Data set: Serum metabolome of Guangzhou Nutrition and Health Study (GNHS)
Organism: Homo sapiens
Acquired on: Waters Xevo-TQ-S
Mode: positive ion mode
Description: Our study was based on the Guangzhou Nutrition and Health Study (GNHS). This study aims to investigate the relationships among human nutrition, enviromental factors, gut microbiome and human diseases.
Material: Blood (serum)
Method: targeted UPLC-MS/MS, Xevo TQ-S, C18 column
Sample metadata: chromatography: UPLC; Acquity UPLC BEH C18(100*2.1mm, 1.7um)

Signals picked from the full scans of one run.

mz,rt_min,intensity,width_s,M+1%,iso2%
451.300,9.08,1.8e4,3,-,-
538.080,9.15,4.0e4,3,-,-
387.100,9.16,2.2e4,2,-,-
451.300,9.20,2.3e4,3,-,-
538.200,9.20,6.1e3,1,-,-
387.100,9.22,1.6e4,2,-,-
559.200,9.25,3.1e3,2,-,-
413.100,9.26,7.3e3,2,-,-
538.080,9.29,8.6e3,2,-,-
451.300,9.33,1.5e7,3,-,-
401.100,9.35,4.6e5,3,-,-
387.100,9.38,1.4e5,4,-,-
435.100,9.51,1.6e4,3,-,-
401.100,9.53,1.2e4,2,-,-
387.100,9.53,8.5e3,2,-,-
387.100,9.62,8.7e3,3,-,-
538.200,9.62,5.5e3,3,-,-
538.080,9.75,4.0e3,5,-,-
538.200,9.76,4.9e3,2,-,-
451.300,9.76,6.6e3,3,-,-
538.080,9.83,2.6e3,1,-,-
401.100,9.92,4.0e6,3,-,-
479.300,9.95,1.3e4,3,-,-
538.080,9.99,1.2e4,3,-,-
401.100,10.01,5.0e7,3,-,-
387.100,10.01,1.7e4,3,-,-
435.100,10.02,1.9e5,3,-,-
479.300,10.10,1.4e4,3,-,-
435.100,10.13,4.5e3,1,-,-
479.300,10.16,1.2e4,2,-,-
387.100,10.21,8.9e3,2,-,-
479.300,10.22,4.7e4,3,-,-
535.200,10.23,6.5e3,2,-,-
435.100,10.23,3.0e3,2,-,-
451.300,10.32,5.0e3,2,-,-
538.080,10.34,2.0e4,4,-,-
263.100,10.40,9.9e3,2,-,-
479.300,10.42,4.8e6,3,-,-
507.200,10.46,3.5e3,1,-,-
401.100,10.50,1.9e5,3,-,-
